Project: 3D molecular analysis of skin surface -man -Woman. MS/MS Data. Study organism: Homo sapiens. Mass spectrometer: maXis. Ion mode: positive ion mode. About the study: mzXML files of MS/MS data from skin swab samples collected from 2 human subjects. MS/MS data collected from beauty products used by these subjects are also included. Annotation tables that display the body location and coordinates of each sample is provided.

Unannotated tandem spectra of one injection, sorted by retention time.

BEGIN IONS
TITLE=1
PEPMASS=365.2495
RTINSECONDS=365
354.9645 701
347.9597 788
345.2409 701
329.1340 824
327.1990 824
311.1125 683
308.7238 683
306.9086 859
305.9056 649
299.1609 666
275.0189 631
267.1245 631
227.0810 613
183.1969 999
END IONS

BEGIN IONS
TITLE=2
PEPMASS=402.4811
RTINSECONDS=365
400.3879 606
400.3279 671
384.9651 622
377.0852 557
375.7998 557
374.1316 590
362.9900 868
347.1845 606
313.9228 524
284.2628 999
277.7411 655
267.1310 671
261.1104 704
109.1018 999
END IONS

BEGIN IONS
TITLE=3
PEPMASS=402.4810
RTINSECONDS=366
400.9374 204
373.2084 159
366.4209 228
336.1482 155
334.9309 167
318.0500 184
286.0149 147
285.2684 155
284.2681 167
283.2632 999
236.9724 179
208.1400 192
186.1303 159
154.8934 139
END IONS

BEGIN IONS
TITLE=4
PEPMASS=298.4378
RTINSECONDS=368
275.2563 606
257.2489 557
257.1166 573
235.2084 590
229.0278 573
226.7482 606
226.0985 999
215.8132 622
208.9445 606
186.9863 557
171.0968 688
141.0912 770
109.1101 606
107.0253 541
END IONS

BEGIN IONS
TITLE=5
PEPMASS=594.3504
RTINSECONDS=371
578.1417 670
577.1616 275
577.1274 999
575.3297 302
489.1964 302
384.9612 275
371.1703 268
359.0245 295
310.1552 315
306.1910 268
270.9918 349
255.8645 288
233.0683 275
232.1852 302
END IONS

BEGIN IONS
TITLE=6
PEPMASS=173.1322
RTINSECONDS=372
171.1022 449
151.9829 958
151.1134 122
150.0124 775
137.1327 938
133.0834 571
132.0000 653
86.9806 999
END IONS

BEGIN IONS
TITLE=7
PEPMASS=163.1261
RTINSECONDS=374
163.1294 307
161.1070 989
160.9564 188
150.0392 465
147.1024 336
146.0834 999
139.9851 336
134.0906 376
133.0834 425
122.0985 406
105.0340 485
100.9555 356
END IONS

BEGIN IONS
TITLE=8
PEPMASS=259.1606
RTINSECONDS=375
257.2603 999
257.1741 696
257.0960 575
241.7342 242
241.1530 666
234.9126 424
220.9999 711
219.0168 636
211.0551 560
202.9232 666
197.9153 439
170.0056 741
134.9998 409
129.9960 500
END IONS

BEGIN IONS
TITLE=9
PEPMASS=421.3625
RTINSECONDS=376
419.6520 166
415.6835 541
383.1637 707
381.2267 853
355.9173 749
351.2595 791
321.1731 853
321.1410 479
295.1960 874
273.1183 999
193.2021 562
146.9769 707
110.0661 250
91.0537 937
END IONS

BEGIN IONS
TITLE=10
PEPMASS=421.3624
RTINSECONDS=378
406.0326 687
404.3505 500
404.0665 541
401.2997 437
393.2298 645
376.2160 791
361.8116 895
350.9049 999
342.8971 687
297.2195 999
261.3095 479
261.0619 395
214.8729 500
102.1162 728
END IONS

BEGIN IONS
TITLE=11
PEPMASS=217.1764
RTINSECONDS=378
215.1501 820
180.9443 794
149.1313 999
END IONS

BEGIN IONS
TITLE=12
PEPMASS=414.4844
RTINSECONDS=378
381.9608 773
373.0813 612
372.2248 644
323.0975 564
320.8769 693
307.8850 999
303.1866 773
269.1344 644
251.0339 548
247.2215 548
245.0552 628
240.1404 677
134.9997 612
114.0953 773
END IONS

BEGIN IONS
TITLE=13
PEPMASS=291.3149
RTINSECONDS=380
289.1578 530
289.0915 566
274.2172 554
273.2495 482
273.2095 999
254.9547 614
214.9195 482
189.9579 494
166.9426 722
158.0239 566
146.0832 542
116.1059 530
115.9666 590
109.1017 578
END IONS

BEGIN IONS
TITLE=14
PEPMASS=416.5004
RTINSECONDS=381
409.8340 339
401.3514 339
374.0157 339
361.2631 374
350.1487 148
310.7227 235
309.1920 235
299.2832 330
298.2757 599
297.2780 999
297.0891 365
268.3254 165
241.9567 443
111.1226 426
END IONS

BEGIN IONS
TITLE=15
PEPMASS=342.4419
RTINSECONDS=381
324.3223 999
306.3125 317
282.9843 487
263.0071 325
251.1032 309
202.8720 357
147.9625 300
125.0598 325
END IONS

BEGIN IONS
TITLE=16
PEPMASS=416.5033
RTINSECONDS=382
414.3628 550
391.1773 599
357.7551 425
345.0449 425
309.2833 512
303.0483 474
298.2817 599
297.2779 999
288.1252 437
281.8945 450
206.8704 412
187.1523 562
146.1171 500
88.0265 612
END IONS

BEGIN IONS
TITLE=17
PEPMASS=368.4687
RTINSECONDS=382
350.3464 832
345.2108 684
332.9240 980
326.9250 832
298.9854 832
283.2691 721
240.1160 869
179.1344 684
161.1356 999
155.1213 906
142.1591 850
135.1131 666
97.0989 703
91.0575 980
END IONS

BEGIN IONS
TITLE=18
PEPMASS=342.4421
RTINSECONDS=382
325.3225 383
324.3224 999
312.9998 383
308.1960 351
304.9493 340
300.1666 425
284.9392 436
259.0696 468
254.9010 393
253.2456 425
242.7623 53
205.1912 53
END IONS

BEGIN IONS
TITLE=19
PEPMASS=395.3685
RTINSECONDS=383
393.3406 344
393.2854 932
393.2101 999
379.3061 466
372.7934 488
370.2126 488
366.9315 433
355.0057 488
347.1881 366
319.2790 355
309.8399 366
282.9511 455
253.0936 366
238.2881 333
END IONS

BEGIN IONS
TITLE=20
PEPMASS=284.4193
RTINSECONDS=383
259.9606 817
243.2305 599
232.7372 581
222.9949 436
221.2277 963
209.1890 817
205.1826 944
198.9550 618
168.8582 944
156.1016 781
144.1062 999
130.9755 908
107.0809 508
103.0775 799
END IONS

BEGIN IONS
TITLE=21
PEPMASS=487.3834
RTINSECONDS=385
485.7768 698
485.2882 440
463.2216 559
403.8227 473
401.1722 526
383.1526 666
363.2437 473
339.3327 462
314.9951 999
287.7975 451
274.9757 462
222.9681 483
217.9990 548
217.9579 473
END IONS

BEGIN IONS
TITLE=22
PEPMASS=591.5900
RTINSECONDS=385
589.0491 519
583.9898 999
553.6141 639
533.1021 652
532.1746 439
530.3311 479
526.8774 493
503.2766 466
444.1943 439
415.2452 612
351.0765 599
315.0022 439
174.9885 745
163.0225 639
END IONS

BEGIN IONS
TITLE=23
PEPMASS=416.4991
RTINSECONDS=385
414.3475 299
395.3514 258
370.0286 238
362.3418 245
347.0137 313
333.1307 238
318.9939 258
299.2842 218
298.3049 258
298.2769 394
297.2785 999
295.9517 285
253.9583 421
143.9652 299
END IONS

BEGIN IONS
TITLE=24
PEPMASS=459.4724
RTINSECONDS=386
457.2459 630
452.2607 599
440.1556 599
418.7269 999
399.8423 615
395.9252 661
394.1694 722
393.1667 661
348.0373 891
308.9787 753
243.0504 599
236.9660 584
154.8165 784
146.9937 707
END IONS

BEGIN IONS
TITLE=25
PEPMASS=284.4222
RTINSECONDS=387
281.0898 683
265.2610 749
259.0406 483
249.2497 566
225.9698 416
198.9296 316
187.1794 999
154.0896 782
149.1411 366
END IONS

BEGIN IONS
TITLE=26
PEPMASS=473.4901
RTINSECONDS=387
435.2036 850
435.0542 829
426.1448 999
416.2309 893
408.1542 787
399.3133 829
382.8868 850
373.2043 850
343.1808 914
285.7758 871
195.8548 914
185.0000 850
152.9974 850
97.8787 914
END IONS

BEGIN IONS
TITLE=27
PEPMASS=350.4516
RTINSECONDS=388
347.1431 694
293.1310 576
290.2156 525
289.1489 542
288.9223 542
279.0485 559
245.0675 457
224.9927 813
218.1722 626
176.0638 592
161.1353 796
140.9186 999
133.0739 762
126.8483 829
END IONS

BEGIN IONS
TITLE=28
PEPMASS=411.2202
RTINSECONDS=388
402.2850 242
373.1502 280
372.1654 445
371.1641 999
370.1687 235
368.2278 267
317.9006 274
298.1736 216
271.0798 229
243.8730 223
233.1104 274
187.0541 216
143.0308 305
127.1241 305
END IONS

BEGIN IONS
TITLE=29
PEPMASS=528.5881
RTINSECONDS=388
526.2488 433
451.2934 536
432.7662 669
430.1337 402
424.1385 412
411.9148 587
403.1509 556
373.1579 628
362.2278 556
321.9575 422
312.0180 505
292.8654 505
199.1332 999
189.1278 402
END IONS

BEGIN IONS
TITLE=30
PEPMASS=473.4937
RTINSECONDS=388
471.2419 500
451.2243 515
451.1313 741
450.2401 870
439.2638 628
410.1964 532
389.9499 661
389.7731 757
339.1529 596
301.3151 467
295.0554 999
270.9851 580
203.1156 580
152.0243 790
END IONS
